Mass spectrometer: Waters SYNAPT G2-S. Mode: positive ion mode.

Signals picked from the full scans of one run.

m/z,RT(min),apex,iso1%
678.480,7.79,1.4e4,39
683.435,7.79,1.3e4,40
727.461,7.79,9.9e3,40
722.507,7.79,8.4e3,48
551.356,7.81,2.1e4,32
595.382,7.81,1.6e4,33
590.427,7.81,1.6e4,39
546.401,7.81,1.6e4,30
634.454,7.81,1.5e4,37
639.409,7.81,1.5e4,35
502.375,7.81,6.4e3,27
375.251,7.81,4.4e3,-
507.330,7.83,2.4e4,28
463.304,7.83,2.1e4,31
419.278,7.83,1.4e4,25
458.349,7.83,4.5e3,-
419.168,7.84,6.6e3,-
619.440,7.84,5.7e3,34
663.466,7.84,3.8e3,38
614.485,7.84,3.7e3,40
575.414,7.86,6.4e3,36
309.205,7.86,6.3e3,-
343.132,7.86,4.4e3,21
570.459,7.88,4.6e3,32
531.387,7.90,7.6e3,27
526.432,7.90,3.6e3,37
685.902,7.93,1.1e4,87
487.361,7.93,1.0e4,27
688.380,7.93,9.6e3,79
707.915,7.93,7.8e3,82
710.393,7.93,5.9e3,73
729.928,7.93,4.5e3,92
683.925,7.93,4.2e3,56
809.561,7.93,3.6e3,-
804.606,7.93,3.3e3,42
641.876,7.95,2.4e4,74
663.889,7.95,1.9e4,72
644.354,7.95,1.8e4,70
666.367,7.95,1.3e4,77
639.400,7.95,1.3e4,59
443.335,7.95,1.1e4,26
661.412,7.95,8.1e3,87
765.534,7.95,5.8e3,-
340.395,7.95,4.6e3,-
760.580,7.95,3.7e3,40
652.341,7.95,3.6e3,-
597.850,7.96,3.9e4,71
619.863,7.96,3.6e4,69
600.327,7.96,2.7e4,77
622.341,7.96,2.4e4,78
595.373,7.96,1.8e4,64
617.386,7.96,1.5e4,68
721.508,7.96,7.9e3,-
608.315,7.96,5.1e3,73
1177.667,7.96,4.9e3,-
630.829,7.96,4.2e3,-
1172.711,7.96,3.7e3,-
597.319,7.96,3.6e3,-
605.837,7.96,3.4e3,-
575.837,7.98,4.9e4,66
553.824,7.98,4.1e4,68
578.315,7.98,3.6e4,67
556.302,7.98,3.4e4,58
573.359,7.98,1.8e4,72
1089.613,7.98,1.7e4,69
1084.659,7.98,1.5e4,71
551.347,7.98,1.5e4,51
1133.640,7.98,9.7e3,70
1128.684,7.98,8.5e3,63
586.301,7.98,6.3e3,71
553.293,7.98,5.6e3,61
564.289,7.98,5.4e3,60
575.306,7.98,5.2e3,-
716.553,7.98,4.5e3,39
1105.588,7.98,4.4e3,61
1024.616,7.98,3.7e3,-
583.823,7.98,3.5e3,86
1001.561,8.00,5.1e4,62
1045.587,8.00,3.5e4,60
1040.632,8.00,3.2e4,69
531.811,8.00,2.7e4,63
534.288,8.00,2.4e4,64
429.319,8.00,9.7e3,-
677.482,8.00,9.0e3,-
399.309,8.00,8.5e3,24
1017.535,8.00,8.4e3,63
509.797,8.00,8.2e3,76
1061.560,8.00,7.1e3,-
341.267,8.00,6.2e3,-
473.345,8.00,5.9e3,-
531.280,8.00,5.8e3,-
672.526,8.00,5.5e3,35
105.071,8.00,5.3e3,-
529.334,8.00,4.9e3,-
957.535,8.02,6.9e4,58
952.579,8.02,5.5e4,58
996.606,8.02,4.2e4,56
973.509,8.02,1.1e4,63
633.456,8.02,9.9e3,-
512.275,8.02,9.5e3,72
385.293,8.02,8.4e3,-
487.254,8.02,5.6e3,57
509.267,8.02,5.4e3,57
979.579,8.02,4.3e3,-
913.509,8.03,7.1e4,57
869.482,8.03,6.9e4,52
864.527,8.03,6.9e4,52
908.553,8.03,6.8e4,56
929.482,8.03,1.4e4,51
885.456,8.03,1.2e4,56
447.199,8.03,6.8e3,29
891.526,8.03,6.8e3,-
628.500,8.03,5.4e3,38
465.241,8.03,4.8e3,-
847.500,8.03,4.7e3,-
443.228,8.03,3.9e3,-
825.456,8.05,7.9e4,49
820.500,8.05,6.2e4,53
781.430,8.05,5.8e4,49
776.474,8.05,4.2e4,49
841.430,8.05,1.0e4,55
803.474,8.05,5.7e3,-
797.404,8.05,4.9e3,-
759.447,8.05,4.0e3,-
421.214,8.05,3.5e3,-
737.403,8.07,5.6e4,47
693.377,8.07,3.5e4,47
732.448,8.07,3.4e4,46
688.422,8.07,1.5e4,47
589.429,8.07,1.2e4,-
584.474,8.07,6.2e3,26
753.377,8.07,4.1e3,-
649.351,8.08,1.8e4,50
545.403,8.08,1.2e4,42
644.395,8.08,1.1e4,54
605.325,8.08,9.5e3,39
600.369,8.08,5.4e3,45
823.576,8.08,4.7e3,55
540.448,8.08,4.6e3,33
406.173,8.08,3.7e3,-
818.621,8.08,3.7e3,51
779.550,8.10,6.1e3,49
355.283,8.10,4.9e3,-
774.595,8.10,3.7e3,48
415.044,8.15,2.2e4,-
417.041,8.15,1.4e4,-
501.377,8.15,1.3e4,37
711.095,8.15,1.2e4,-
713.092,8.15,1.1e4,-
735.524,8.15,8.6e3,47
730.569,8.15,5.2e3,40
686.543,8.16,5.4e3,39
368.426,8.18,3.7e4,28
457.351,8.18,1.3e4,28
691.498,8.18,1.0e4,37
647.472,8.22,1.2e4,42
642.516,8.22,5.6e3,34
413.325,8.23,8.4e3,26
603.445,8.25,1.2e4,34
598.490,8.25,5.8e3,39
837.591,8.25,4.4e3,43
788.610,8.27,3.3e3,49
559.419,8.30,1.0e4,38
451.195,8.30,4.3e3,35
554.464,8.30,3.6e3,29
749.539,8.32,6.9e3,43
744.584,8.32,4.0e3,47
392.157,8.34,4.0e3,-
433.184,8.35,1.0e4,-
515.393,8.35,9.9e3,32
705.513,8.35,7.7e3,41
793.565,8.35,5.0e3,-
700.558,8.35,3.9e3,-
661.487,8.40,7.8e3,33
369.298,8.40,6.6e3,-
656.532,8.40,4.0e3,37
471.366,8.42,7.0e3,29
617.461,8.47,6.6e3,40
763.554,8.48,4.3e3,43
427.340,8.52,5.7e3,-
573.434,8.52,5.5e3,34
358.151,8.52,3.4e3,-
719.528,8.54,3.5e3,46
357.147,8.59,1.5e4,-
146.981,8.59,3.7e3,-
675.502,8.59,3.6e3,38
927.745,8.67,5.6e3,68
301.212,8.67,4.6e3,-
623.505,8.67,3.5e3,-
612.366,8.69,4.9e3,-
559.517,8.74,4.4e3,41
669.957,8.76,2.2e4,73
672.434,8.76,1.6e4,63
691.969,8.76,1.3e4,83
667.478,8.76,1.1e4,71
694.446,8.76,9.1e3,-
689.492,8.76,7.8e3,-
647.943,8.78,3.7e4,68
625.930,8.78,3.6e4,71
628.406,8.78,2.6e4,60
